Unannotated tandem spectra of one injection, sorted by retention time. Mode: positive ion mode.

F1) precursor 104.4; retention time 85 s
"m/z","int"
"56.8","385"
"60.8","231"
"61.8","1000"
"69.7","63"
"72.6","55"
"77.6","107"
"86.6","107"
"104.5","91"
"104.5","121"

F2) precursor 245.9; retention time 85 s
"m/z","int"
"55.8","165"
"56.8","56"
"57.8","43"
"69.7","56"
"70.7","137"
"72.7","1000"
"84.6","155"
"84.6","101"
"86.6","953"
"102.4","48"
"116.3","43"
"118.3","440"
"130.2","41"
"133.2","156"
"148.1","82"

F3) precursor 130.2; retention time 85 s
"m/z","int"
"56.8","128"
"84.6","1000"
"84.6","734"
"130.3","46"

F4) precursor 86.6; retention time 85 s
"m/z","int"
"56.8","681"
"57.8","850"
"58.8","91"
"59.2","39"
"64.7","91"
"68.7","132"
"69.7","298"
"70.7","75"
"70.7","135"
"71.7","91"
"72.6","75"
"86.6","98"
"86.6","1000"

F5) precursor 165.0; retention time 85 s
"m/z","int"
"51.8","159"
"56.8","215"
"65.7","287"
"67.7","101"
"70.7","115"
"74.7","149"
"77.6","702"
"84.6","283"
"86.6","188"
"91.5","346"
"95.5","829"
"105.4","360"
"110.4","148"
"119.3","556"
"123.3","1000"
"124.3","126"
"146.1","47"
"147.1","45"
"149.1","56"
"149.1","45"

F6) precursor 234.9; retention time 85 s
"m/z","int"
"70.7","217"
"81.6","52"
"82.6","112"
"83.6","93"
"93.5","56"
"110.4","646"
"111.4","30"
"138.2","38"
"162.1","88"
"166.0","84"
"206.9","116"
"216.9","45"
"234.9","1000"

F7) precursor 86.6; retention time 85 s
"m/z","int"
"45.9","108"
"56.8","441"
"57.8","899"
"58.3","45"
"58.8","426"
"67.7","54"
"69.7","562"
"70.7","316"
"71.7","82"
"71.7","151"
"72.6","77"
"86.6","234"
"86.6","1000"

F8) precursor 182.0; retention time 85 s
"m/z","int"
"65.7","190"
"77.6","230"
"91.5","709"
"95.5","210"
"105.4","80"
"107.4","180"
"119.3","380"
"123.3","632"
"136.2","1000"
"137.2","67"
"147.1","114"
"165.0","83"

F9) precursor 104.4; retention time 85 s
"m/z","int"
"51.8","70"
"56.8","53"
"60.8","66"
"61.8","1000"
"77.6","113"
"104.5","78"
"104.5","74"

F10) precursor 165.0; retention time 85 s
"m/z","int"
"51.8","167"
"65.7","249"
"70.7","225"
"77.6","343"
"78.6","96"
"84.6","107"
"86.6","150"
"91.5","128"
"95.5","1000"
"96.5","131"
"105.4","166"
"110.4","128"
"116.3","93"
"119.3","717"
"123.3","988"
"124.3","154"
"133.2","53"
"146.1","122"
"147.1","99"
"149.1","90"
"156.1","60"
"165.0","43"
"165.1","43"

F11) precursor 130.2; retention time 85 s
"m/z","int"
"56.8","121"
"70.7","42"
"84.6","1000"
"84.6","541"
"130.2","40"
"130.3","49"

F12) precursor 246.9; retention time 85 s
"m/z","int"
"55.8","152"
"56.8","55"
"69.7","76"
"70.7","48"
"72.7","994"
"73.7","41"
"84.6","120"
"84.6","113"
"86.6","1000"
"87.6","59"
"118.3","319"
"130.2","43"
"133.2","108"
"148.1","104"

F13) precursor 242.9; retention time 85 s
"m/z","int"
"56.8","107"
"69.7","109"
"70.7","1000"
"71.7","53"
"72.7","50"
"74.7","47"
"83.6","148"
"84.6","469"
"84.6","281"
"86.6","753"
"110.4","54"
"115.4","75"

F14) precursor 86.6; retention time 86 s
"m/z","int"
"56.8","381"
"57.8","1000"
"58.8","99"
"69.7","516"
"70.7","95"
"71.7","179"
"86.6","73"
"86.6","869"

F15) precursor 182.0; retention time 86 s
"m/z","int"
"65.7","187"
"77.6","231"
"91.5","703"
"92.5","50"
"95.5","165"
"105.4","97"
"107.4","176"
"119.3","464"
"120.3","60"
"123.3","567"
"136.2","1000"
"137.2","72"
"147.1","104"
"165.0","100"

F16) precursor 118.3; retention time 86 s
"m/z","int"
"55.8","251"
"57.8","59"
"72.7","1000"
"73.7","47"
"118.3","116"

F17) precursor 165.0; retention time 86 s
"m/z","int"
"45.9","41"
"53.8","77"
"56.8","144"
"65.7","174"
"66.7","84"
"70.7","117"
"77.6","790"
"84.6","223"
"91.5","563"
"95.5","903"
"103.4","134"
"104.4","77"
"105.4","600"
"109.4","77"
"119.3","852"
"120.3","107"
"123.3","1000"
"138.2","54"
"146.1","50"
"147.1","108"
"155.1","58"
"165.0","54"

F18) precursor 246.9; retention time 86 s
"m/z","int"
"55.8","117"
"69.7","76"
"70.7","56"
"72.7","869"
"84.6","209"
"84.6","43"
"86.6","1000"
"87.6","90"
"102.4","63"
"118.3","265"
"130.2","56"
"133.2","155"
"148.1","88"

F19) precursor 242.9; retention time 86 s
"m/z","int"
"56.8","99"
"69.7","139"
"70.7","1000"
"71.7","54"
"72.7","105"
"83.6","188"
"84.6","522"
"84.6","332"
"86.6","653"
"116.3","42"

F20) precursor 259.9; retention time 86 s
"m/z","int"
"56.8","42"
"69.7","104"
"84.6","320"
"84.6","246"
"86.6","1000"
"129.3","81"
"130.2","427"
"132.3","346"
"147.1","207"

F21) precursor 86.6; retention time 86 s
"m/z","int"
"56.8","428"
"57.8","1000"
"58.8","80"
"69.7","41"
"69.7","382"
"70.7","137"
"71.7","174"
"86.6","838"

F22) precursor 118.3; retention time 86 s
"m/z","int"
"55.8","277"
"56.8","67"
"57.8","74"
"58.8","95"
"59.8","46"
"72.7","1000"
"118.3","277"

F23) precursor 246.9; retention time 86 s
"m/z","int"
"55.8","125"
"56.8","62"
"69.7","57"
"72.7","825"
"84.6","188"
"84.6","94"
"86.6","1000"
"87.6","47"
"102.4","76"
"118.3","124"
"130.2","55"
"133.2","162"
"148.1","64"
"183.0","73"

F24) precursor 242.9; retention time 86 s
"m/z","int"
"56.8","114"
"69.7","82"
"70.7","1000"
"72.7","60"
"74.7","41"
"83.6","74"
"84.6","530"
"84.6","246"
"86.6","657"
"115.4","47"
"130.3","43"

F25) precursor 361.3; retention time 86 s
"m/z","int"
"55.8","94"
"56.8","48"
"70.7","57"
"70.7","84"
"72.7","1000"
"84.6","157"
"84.6","52"
"86.6","462"
"87.6","47"
"102.4","85"
"120.3","43"
"129.3","50"
"130.2","53"
"132.3","220"
"133.2","84"
"136.2","142"
"148.1","60"
"169.0","68"
"186.0","87"
"187.0","111"
"196.9","72"
"200.9","86"
"202.9","91"
"213.9","71"
"226.8","70"
"227.8","78"
"244.8","96"
"261.9","136"

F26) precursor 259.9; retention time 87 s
"m/z","int"
"69.7","107"
"84.6","195"
"84.6","148"
"86.6","1000"
"129.3","42"
"130.2","277"
"132.3","344"
"147.1","135"

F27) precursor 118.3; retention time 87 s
"m/z","int"
"55.8","335"
"58.8","207"
"59.8","66"
"72.7","1000"
"118.3","341"

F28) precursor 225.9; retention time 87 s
"m/z","int"
"70.7","737"
"71.7","58"
"84.6","85"
"84.6","252"
"110.4","41"
"125.3","396"
"129.3","87"
"154.1","88"
"181.0","76"
"208.9","1000"
"209.9","92"
"225.9","187"

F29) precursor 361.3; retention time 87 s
"m/z","int"
"56.8","77"
"69.7","77"
"70.7","91"
"72.7","1000"
"73.7","81"
"84.6","182"
"84.6","110"
"86.6","691"
"87.6","49"
"102.4","43"
"127.3","56"
"129.3","58"
"130.2","71"
"130.3","44"
"132.3","416"
"133.2","86"
"136.2","211"
"147.2","50"
"148.1","154"
"169.0","95"
"186.0","62"
"187.0","208"
"200.9","100"
"202.9","50"
"212.9","54"
"226.8","65"
"227.8","121"
"243.8","96"
"244.8","137"
"261.9","100"

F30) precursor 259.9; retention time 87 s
"m/z","int"
"56.8","46"
"69.7","88"
"84.6","187"
"84.6","156"
"86.6","1000"
"130.2","172"
"132.3","318"
"147.1","83"

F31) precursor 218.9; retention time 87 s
"m/z","int"
"55.8","136"
"56.8","133"
"57.8","100"
"69.7","75"
"70.7","77"
"72.7","723"
"74.7","805"
"84.6","55"
"84.6","72"
"85.6","83"
"86.6","1000"
"91.5","58"
"99.5","53"
"110.4","78"
"118.3","116"
"120.3","57"
"155.1","125"
"173.0","57"

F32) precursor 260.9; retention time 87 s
"m/z","int"
"69.7","57"
"72.7","50"
"84.6","42"
"86.6","1000"
"87.6","42"
"129.3","112"
"130.2","66"
"132.3","386"
"147.1","73"

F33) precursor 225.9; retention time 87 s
"m/z","int"
"70.7","585"
"84.6","327"
"98.5","84"
"110.4","59"
"125.3","365"
"153.1","51"
"154.1","75"
"181.0","81"
"208.9","1000"
"209.9","147"
"225.9","188"

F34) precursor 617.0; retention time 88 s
"m/z","int"
"74.6","90"
"76.6","285"
"84.6","437"
"85.6","208"
"92.5","101"
"108.3","82"
"109.4","171"
"112.4","157"
"113.3","120"
"116.3","181"
"130.2","464"
"131.2","249"
"139.1","181"
"140.1","91"
"142.1","83"
"145.1","105"
"155.1","201"
"176.9","448"
"178.9","145"
"184.9","631"
"185.9","78"
"186.9","95"
"198.9","90"
"208.8","210"
"210.8","117"
"230.8","1000"
"231.8","104"
"234.8","265"
"308.0","82"
"355.2","719"
"357.2","98"
"409.7","304"
"485.6","186"
"540.5","353"
"598.6","86"
"617.0","153"

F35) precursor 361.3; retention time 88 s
"m/z","int"
"55.8","151"
"57.8","48"
"69.7","178"
"70.7","60"
"70.7","78"
"72.7","961"
"84.6","327"
"84.6","61"
"86.6","1000"
"87.6","53"
"102.4","46"
"129.3","70"
"130.2","59"
"132.3","816"
"133.2","99"
"136.2","122"
"142.2","41"
"148.1","94"
"169.0","56"
"185.0","46"
"186.0","104"
"187.0","298"
"200.9","67"
"202.9","84"
"213.9","60"
"227.8","121"
"228.9","45"
"230.8","59"
"243.8","47"
"244.8","71"
"247.8","50"
"261.9","126"

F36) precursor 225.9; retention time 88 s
"m/z","int"
"67.7","52"
"70.7","647"
"84.6","204"
"98.5","45"
"125.3","406"
"153.1","64"
"154.1","161"
"181.0","86"
"208.9","1000"
"209.9","53"
"225.9","189"

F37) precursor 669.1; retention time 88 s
"m/z","int"
"84.6","142"
"97.5","118"
"102.4","70"
"136.2","1000"
"137.2","47"
"148.1","50"
"231.8","128"
"348.1","49"
"428.8","250"

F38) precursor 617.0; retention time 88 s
"m/z","int"
"74.6","196"
"76.6","202"
"84.6","379"
"85.6","543"
"86.6","105"
"92.5","102"
"102.4","148"
"109.4","138"
"112.3","141"
"112.4","222"
"113.3","104"
"129.2","154"
"130.2","278"
"131.2","311"
"132.1","186"
"136.2","115"
"140.1","144"
"142.1","122"
"153.1","124"
"155.1","298"
"162.0","99"
"176.9","651"
"178.9","197"
"184.9","906"
"198.9","197"
"210.8","228"
"230.8","1000"
"231.8","105"
"234.8","336"
"287.9","101"
"355.2","722"
"409.7","297"
"485.6","228"
"540.5","216"
"598.6","99"
"617.0","329"

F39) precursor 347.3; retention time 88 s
"m/z","int"
"84.6","71"
"86.6","479"
"97.5","75"
"119.3","42"
"131.3","171"
"132.3","105"
"136.2","1000"
"152.1","140"
"215.9","59"
"216.9","72"

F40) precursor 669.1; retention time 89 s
"m/z","int"
"84.6","66"
"97.5","147"
"136.2","1000"
"231.8","43"
"428.8","206"

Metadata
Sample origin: Pseudomonas aeruginosa
Acquired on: timsTOF Pro
Preparation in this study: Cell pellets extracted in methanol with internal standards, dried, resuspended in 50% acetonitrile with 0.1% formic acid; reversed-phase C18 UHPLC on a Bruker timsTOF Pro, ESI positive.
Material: bacterial cell pellet
Medium: LB medium
Strain: isolate MHH16050
Time: grown to OD600 about 2
Method: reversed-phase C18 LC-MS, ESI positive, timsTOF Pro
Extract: methanol
Dataset: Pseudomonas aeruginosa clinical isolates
